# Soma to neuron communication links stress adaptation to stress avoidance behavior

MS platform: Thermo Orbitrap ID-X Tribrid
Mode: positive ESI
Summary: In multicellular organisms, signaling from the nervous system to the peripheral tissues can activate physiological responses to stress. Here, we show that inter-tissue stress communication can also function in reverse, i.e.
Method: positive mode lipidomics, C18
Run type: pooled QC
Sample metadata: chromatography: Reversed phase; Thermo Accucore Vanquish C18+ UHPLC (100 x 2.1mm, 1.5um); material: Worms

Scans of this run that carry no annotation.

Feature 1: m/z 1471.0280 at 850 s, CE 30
mz,intensity
184.0741,75
604.5353,100
625.5169,73
808.5853,73
809.5948,77
833.2694,70

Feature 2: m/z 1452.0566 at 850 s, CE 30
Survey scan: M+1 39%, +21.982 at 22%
mz,intensity
184.0734,100
185.0771,14
194.0468,12
261.1180,13
321.1409,12
335.2591,25
424.3411,13
464.4322,15
1225.5076,12
1345.8125,13

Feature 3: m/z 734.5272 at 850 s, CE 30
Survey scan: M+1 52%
mz,intensity
155.1571,29
184.0742,100
192.1896,31
605.5502,99

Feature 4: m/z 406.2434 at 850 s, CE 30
mz,intensity
80.2564,79
89.3733,100
98.0874,88
291.3030,94

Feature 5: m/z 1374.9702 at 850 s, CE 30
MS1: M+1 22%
mz,intensity
166.8580,18
278.9871,21
495.2673,33
496.2717,79
497.2756,61
498.2749,21
551.3222,48
552.3299,88
553.3361,61
554.3347,25
607.3877,30
608.3967,96
609.3953,100
610.4019,66
663.4574,22
664.4627,51
665.4651,66
666.4606,29

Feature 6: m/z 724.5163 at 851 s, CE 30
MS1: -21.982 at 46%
mz,intensity
113.9853,36
184.0744,37
235.1449,52
329.9530,35
419.0102,43
495.2695,57
496.2698,79
497.2733,46
505.2487,40
551.3290,53
552.3310,98
553.3343,96
609.3939,100
632.6216,36
665.4593,67

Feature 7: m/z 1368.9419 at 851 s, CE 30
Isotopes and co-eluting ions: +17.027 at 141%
mz,intensity
174.1801,4
495.2650,62
551.3283,100
552.3345,7
565.5183,28
607.3910,90
608.3972,7
663.4531,69
664.4575,7

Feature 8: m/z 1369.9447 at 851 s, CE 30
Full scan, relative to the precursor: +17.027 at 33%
mz,intensity
439.2035,8
495.2658,63
496.2679,5
551.3284,91
552.3328,6
565.5199,5
607.3909,100
608.3937,7
663.4536,83
664.4589,7

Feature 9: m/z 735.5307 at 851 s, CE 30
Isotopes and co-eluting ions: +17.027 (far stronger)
mz,intensity
94.4981,63
184.0735,100
495.2666,65

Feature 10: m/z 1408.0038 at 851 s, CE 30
mz,intensity
194.1644,10
334.2057,12
598.8845,11
603.5358,100
604.5377,61
992.4672,10

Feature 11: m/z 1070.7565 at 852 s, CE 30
mz,intensity
197.9464,63
231.9712,73
347.2523,68
443.3286,70
495.2588,100
551.3274,73
607.3901,92
1053.5173,67

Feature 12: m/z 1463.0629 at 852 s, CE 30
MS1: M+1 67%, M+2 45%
mz,intensity
184.0733,100
272.6523,6
318.6515,7
517.1083,8

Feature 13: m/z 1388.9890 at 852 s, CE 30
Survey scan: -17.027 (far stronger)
mz,intensity
195.0832,8
250.9170,8
273.2538,10
335.2573,100
392.2915,15
585.5199,9

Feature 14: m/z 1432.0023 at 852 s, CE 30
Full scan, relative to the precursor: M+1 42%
mz,intensity
203.1793,10
267.2692,4
284.2663,4
341.3046,53
342.3094,23
468.3799,4
627.5346,100
628.5380,87
1155.0236,6

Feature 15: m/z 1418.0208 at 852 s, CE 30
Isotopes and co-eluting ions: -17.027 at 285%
mz,intensity
179.1792,32
353.4168,33
510.9684,32
612.5454,100
613.5466,78
615.5314,47
723.8048,35

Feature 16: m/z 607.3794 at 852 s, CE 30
mz,intensity
383.1403,10
439.2027,38
495.2650,100
496.2688,5
551.3278,27

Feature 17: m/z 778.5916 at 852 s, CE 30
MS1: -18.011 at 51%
mz,intensity
86.0963,2
116.1071,2
116.1431,34
124.9994,2
184.0732,100
185.0767,24
186.0774,14

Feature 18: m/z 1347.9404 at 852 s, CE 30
mz,intensity
685.4353,100
686.4388,12

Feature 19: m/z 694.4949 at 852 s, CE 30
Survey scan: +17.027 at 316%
mz,intensity
77.0347,25
383.8757,26
409.6957,28
495.2677,58
496.2706,82
551.3314,52
552.3347,99
608.3973,100
664.4505,64

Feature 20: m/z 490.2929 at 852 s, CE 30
mz,intensity
72.0443,100
117.0466,33
338.0820,32
473.0949,36

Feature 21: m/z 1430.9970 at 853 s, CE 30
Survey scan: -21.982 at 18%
mz,intensity
203.1803,5
267.2665,3
269.2256,3
300.8737,2
301.9497,2
330.2835,2
341.3057,40
436.3725,3
509.9335,3
627.5349,100
628.5393,12
1358.4060,3

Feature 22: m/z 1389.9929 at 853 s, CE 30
mz,intensity
239.1272,17
335.2580,100
336.2624,23
392.2955,20
1093.9633,16

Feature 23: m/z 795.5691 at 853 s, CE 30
mz,intensity
86.0963,4
90.0914,2
131.1180,5
132.1381,100
133.1419,11
184.0734,11
367.3199,2
654.5579,3

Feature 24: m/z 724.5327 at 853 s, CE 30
mz,intensity
92.1162,39
173.0268,44
281.2018,37
495.2674,42
496.2703,100
497.2756,85
551.3327,57
552.3322,74
553.3383,92
608.3936,73
609.4074,73
665.4623,53

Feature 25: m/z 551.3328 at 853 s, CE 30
mz,intensity
327.0778,6
383.1405,26
439.2030,65
440.2063,4
495.2653,100
496.2693,8
551.3281,7

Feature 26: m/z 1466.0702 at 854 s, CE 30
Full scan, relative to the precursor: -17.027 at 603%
mz,intensity
184.0738,100
374.1570,28
426.5009,28
432.2324,27
435.8811,30
510.6939,31
538.8087,32
587.8412,27
720.7246,28
734.7223,30
752.7138,27
794.0571,30
879.5771,33
1086.6494,31
1132.9285,29
1243.4453,29
1271.5767,28
1447.0570,31

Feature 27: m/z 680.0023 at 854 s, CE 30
mz,intensity
439.2036,12
495.2657,90
551.3282,100
607.3904,73
663.4529,25

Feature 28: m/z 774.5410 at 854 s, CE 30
mz,intensity
86.0962,3
184.0733,100

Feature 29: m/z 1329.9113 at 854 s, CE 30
mz,intensity
439.2043,14
440.2070,27
495.2655,61
496.2692,100
497.2736,85
498.2750,33
551.3262,47
552.3311,96
553.3339,75
554.3389,34
555.3419,10
607.3917,19
608.3966,62
609.3989,60
610.4031,32
664.4630,18
665.4456,15
666.4643,17

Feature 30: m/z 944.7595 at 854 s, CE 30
mz,intensity
198.8809,100
242.7311,80
254.0288,90
429.0597,81
673.6257,97
